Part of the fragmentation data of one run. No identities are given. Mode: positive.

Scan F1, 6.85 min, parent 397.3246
379.229/14|379.314/294|397.325/999

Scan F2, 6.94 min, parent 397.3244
95.016/11|379.232/13|379.314/298|397.324/999

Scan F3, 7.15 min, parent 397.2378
95.016/34|123.080/39|145.043/127|379.228/89|379.314/914|397.240/999

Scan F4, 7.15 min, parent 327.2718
76.883/48|77.006/328|81.071/78|83.086/46|95.016/999|95.086/48|98.985/64|109.102/45|118.032/80|327.272/374

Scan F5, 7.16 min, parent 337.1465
76.877/35|76.881/47|76.884/45|95.016/49|109.065/37|119.086/41|123.081/109|219.057/45|278.184/51|279.094/999

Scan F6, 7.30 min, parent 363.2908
77.006/382|83.086/44|95.016/999|97.102/73|118.032/86|147.084/40|149.023/82|309.261/81|327.272/172|328.274/274

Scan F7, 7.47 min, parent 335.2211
89.060/207|93.070/83|109.101/107|123.081/73|199.148/65|201.164/451|247.169/90|271.206/67|300.206/96|335.219/999

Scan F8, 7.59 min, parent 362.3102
77.006/278|81.070/35|83.086/36|95.016/705|95.086/51|97.102/44|109.102/30|118.032/55|309.263/52|327.272/999

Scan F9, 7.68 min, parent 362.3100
77.006/283|83.086/33|95.016/698|95.086/37|97.102/40|118.032/55|309.261/55|327.272/999

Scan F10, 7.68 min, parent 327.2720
77.006/354|81.071/39|83.086/42|95.016/999|95.086/42|97.102/39|109.102/34|118.032/81|309.262/35|327.272/454

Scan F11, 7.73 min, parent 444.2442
213.007/61|214.986/90|229.001/321|239.059/107|241.037/54|255.053/118|257.033/149|267.089/50|283.085/58|307.158/999

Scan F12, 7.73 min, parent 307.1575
213.007/216|214.986/447|229.002/999|230.981/116|232.997/145|241.038/117|247.012/138|255.054/182|257.033/274|307.158/340

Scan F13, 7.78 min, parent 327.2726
77.006/364|81.071/41|83.086/37|95.016/999|95.086/42|97.102/49|118.032/98|233.036/51|309.263/44|327.272/473

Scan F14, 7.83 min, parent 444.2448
213.006/59|214.986/89|229.002/306|239.059/103|241.038/63|255.053/112|257.033/121|267.090/63|283.085/56|307.158/999

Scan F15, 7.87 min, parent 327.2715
77.006/348|81.071/37|95.016/999|95.086/34|97.102/41|118.032/96|309.260/40|327.271/463

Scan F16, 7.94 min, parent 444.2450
199.073/92|213.007/61|214.986/85|225.043/49|229.002/294|239.059/91|255.054/125|257.033/135|299.162/81|307.158/999

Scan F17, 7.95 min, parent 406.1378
149.045/255|167.055/330|223.064/999|225.043/650|227.022/128|281.051/117|285.010/43|297.082/142|299.062/585|355.070/56

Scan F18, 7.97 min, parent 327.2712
77.006/321|83.086/36|95.016/999|95.086/46|97.102/42|109.102/45|118.032/97|161.096/38|309.260/39|327.272/494

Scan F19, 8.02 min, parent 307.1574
213.007/247|214.986/401|229.001/999|232.997/115|239.058/181|241.038/139|247.012/140|255.053/206|257.033/301|307.158/445

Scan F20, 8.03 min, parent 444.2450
213.006/59|214.986/102|229.002/298|239.059/93|241.038/60|255.053/116|257.033/156|267.091/55|283.085/51|307.158/999

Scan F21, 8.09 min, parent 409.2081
240.982/261|254.962/436|255.000/216|256.979/178|283.031/356|297.046/233|299.026/165|325.077/354|367.124/287|368.267/999

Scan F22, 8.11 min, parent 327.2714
77.006/355|81.071/30|95.016/999|97.102/39|118.032/104|309.261/38|327.272/453

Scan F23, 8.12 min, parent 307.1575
197.012/123|213.006/271|214.986/432|229.001/999|230.981/132|239.058/134|247.012/156|255.054/216|257.033/322|307.157/440

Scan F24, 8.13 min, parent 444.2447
213.007/55|214.986/101|229.002/316|239.059/98|241.038/57|255.053/120|257.033/142|267.090/54|283.085/55|307.158/999

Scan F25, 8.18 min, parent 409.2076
240.983/273|254.963/530|254.998/261|256.979/209|268.980/208|283.030/458|325.078/452|339.093/183|367.125/343|368.267/999

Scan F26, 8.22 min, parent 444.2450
213.007/59|214.986/89|229.002/289|239.059/98|241.038/55|255.053/112|257.033/147|267.090/53|283.084/52|307.158/999

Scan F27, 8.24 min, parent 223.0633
98.976/999|112.967/340|116.986/727|134.996/378|140.962/560|141.006/366|149.024/940|158.013/317|158.974/322|159.015/307

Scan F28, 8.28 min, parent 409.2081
240.983/297|254.963/566|254.999/281|256.979/224|268.978/217|283.030/493|297.047/220|325.077/507|367.125/307|368.267/999

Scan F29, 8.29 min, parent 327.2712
77.006/326|81.070/49|95.016/999|95.086/43|97.102/33|109.101/32|118.032/96|131.053/34|309.261/42|327.271/433

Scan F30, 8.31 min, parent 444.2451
213.007/62|214.986/97|225.043/51|229.002/304|239.059/106|241.038/56|255.053/114|257.033/157|267.090/50|307.158/999

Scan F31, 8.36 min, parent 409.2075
240.984/401|254.963/787|254.999/438|256.979/292|268.979/277|283.031/658|297.047/281|325.078/635|367.125/517|368.267/999

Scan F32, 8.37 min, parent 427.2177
197.012/67|213.007/117|214.986/187|229.002/486|230.981/68|239.058/161|247.012/95|255.053/133|257.033/225|307.158/999

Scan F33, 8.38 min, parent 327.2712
77.006/347|81.070/45|95.016/999|95.086/47|97.102/40|117.037/40|118.032/85|131.052/55|145.068/49|327.271/656

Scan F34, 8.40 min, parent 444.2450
213.007/62|214.986/88|225.043/52|229.002/312|239.059/100|255.054/124|257.033/147|267.090/58|283.085/55|307.158/999

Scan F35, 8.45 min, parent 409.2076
240.983/617|254.963/999|254.999/633|256.978/454|268.979/368|283.031/858|325.077/954|339.093/389|367.124/752|368.267/806

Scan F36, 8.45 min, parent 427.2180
213.007/142|214.986/266|225.043/96|229.001/618|239.058/187|247.013/90|255.053/154|257.033/251|267.090/113|307.158/999

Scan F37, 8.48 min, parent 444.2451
213.007/67|214.986/95|229.001/309|239.059/104|241.038/61|255.053/133|257.033/152|267.090/53|307.158/999|411.187/50

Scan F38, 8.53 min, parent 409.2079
240.983/493|254.963/939|254.999/436|256.979/418|283.030/999|297.011/391|297.047/414|325.077/888|367.125/696|368.268/462

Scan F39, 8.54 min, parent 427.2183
213.007/131|214.986/213|225.043/99|229.001/610|239.058/131|241.038/91|247.013/88|255.053/149|257.033/239|307.158/999

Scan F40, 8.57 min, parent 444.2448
213.007/60|214.986/97|229.001/309|239.059/101|241.038/61|255.053/119|257.033/155|267.090/51|283.084/55|307.158/999

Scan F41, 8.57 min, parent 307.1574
213.007/237|214.986/442|229.002/999|230.981/151|232.996/115|239.059/146|247.012/168|255.053/193|257.033/297|307.157/409

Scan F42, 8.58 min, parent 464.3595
97.102/53|153.004/317|155.019/110|171.014/963|179.055/347|194.030/47|197.066/912|307.688/48|411.313/75|429.322/999

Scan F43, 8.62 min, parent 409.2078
240.984/619|254.963/999|254.999/542|256.979/434|268.978/451|283.030/959|297.010/446|297.047/442|325.077/986|367.125/715

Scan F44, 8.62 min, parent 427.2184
213.007/122|214.986/221|225.043/78|229.002/533|239.059/129|241.038/93|247.012/78|255.054/198|257.033/211|307.158/999

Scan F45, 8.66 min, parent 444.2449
213.007/67|214.986/106|225.043/51|229.001/319|239.059/106|241.038/53|255.053/124|257.033/159|283.084/54|307.157/999

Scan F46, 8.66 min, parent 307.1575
197.011/119|213.007/211|214.986/430|229.001/999|230.981/118|239.058/161|247.012/182|255.053/213|257.033/295|307.158/419

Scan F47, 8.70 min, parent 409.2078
240.984/538|254.963/999|254.999/435|256.978/360|268.979/380|283.030/906|297.010/351|297.047/400|325.078/979|367.125/538

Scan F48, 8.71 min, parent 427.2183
213.007/141|214.986/233|229.001/684|239.059/173|241.038/98|247.012/102|255.054/180|257.033/253|283.085/89|307.158/999

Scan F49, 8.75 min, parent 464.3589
83.086/44|97.102/44|153.004/258|155.019/97|171.014/906|179.055/345|197.066/881|220.083/59|307.733/42|429.322/999

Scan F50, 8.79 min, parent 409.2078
240.984/605|254.963/999|254.999/528|256.979/415|268.979/402|283.031/873|297.010/385|297.047/363|325.078/986|367.124/735

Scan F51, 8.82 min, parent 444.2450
213.007/65|214.986/90|229.002/289|239.059/98|241.038/56|255.053/119|257.033/146|267.090/47|283.084/51|307.158/999

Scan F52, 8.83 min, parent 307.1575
197.012/133|213.007/224|214.986/407|229.002/999|239.059/170|241.038/147|247.013/194|255.054/248|257.033/295|307.158/512

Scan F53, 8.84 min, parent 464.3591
83.086/47|97.102/45|153.003/260|155.019/115|171.014/813|179.055/350|194.031/47|197.066/840|411.314/46|429.322/999

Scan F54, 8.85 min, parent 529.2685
205.108/119|213.007/135|214.986/154|223.118/188|229.002/506|239.059/116|241.039/78|255.053/172|257.033/193|307.158/999

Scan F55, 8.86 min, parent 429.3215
83.086/42|97.102/50|153.004/230|155.019/155|171.014/999|179.056/189|197.066/572|309.157/87|338.342/113|429.322/300

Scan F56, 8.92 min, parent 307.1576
198.991/142|213.006/259|214.986/502|229.001/999|232.996/136|239.058/179|247.013/192|255.053/241|257.033/368|307.157/596

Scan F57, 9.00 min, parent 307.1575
76.957/145|197.012/182|213.007/151|214.986/510|229.002/999|241.037/186|247.012/174|255.054/195|257.034/293|307.157/445

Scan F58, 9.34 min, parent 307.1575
76.941/115|76.955/144|76.960/111|213.007/192|214.986/360|229.002/999|247.012/113|255.054/191|257.033/246|307.158/388

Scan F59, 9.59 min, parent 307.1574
197.012/168|213.006/158|214.986/397|229.001/999|232.996/142|239.059/234|247.013/194|255.054/279|257.032/349|307.158/407

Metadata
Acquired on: Q Exactive
Study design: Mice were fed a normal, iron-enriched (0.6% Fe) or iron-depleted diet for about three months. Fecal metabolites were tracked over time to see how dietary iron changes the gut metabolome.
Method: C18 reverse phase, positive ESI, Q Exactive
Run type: blank
Project: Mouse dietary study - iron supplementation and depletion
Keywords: Dietary study, iron, metals
Repository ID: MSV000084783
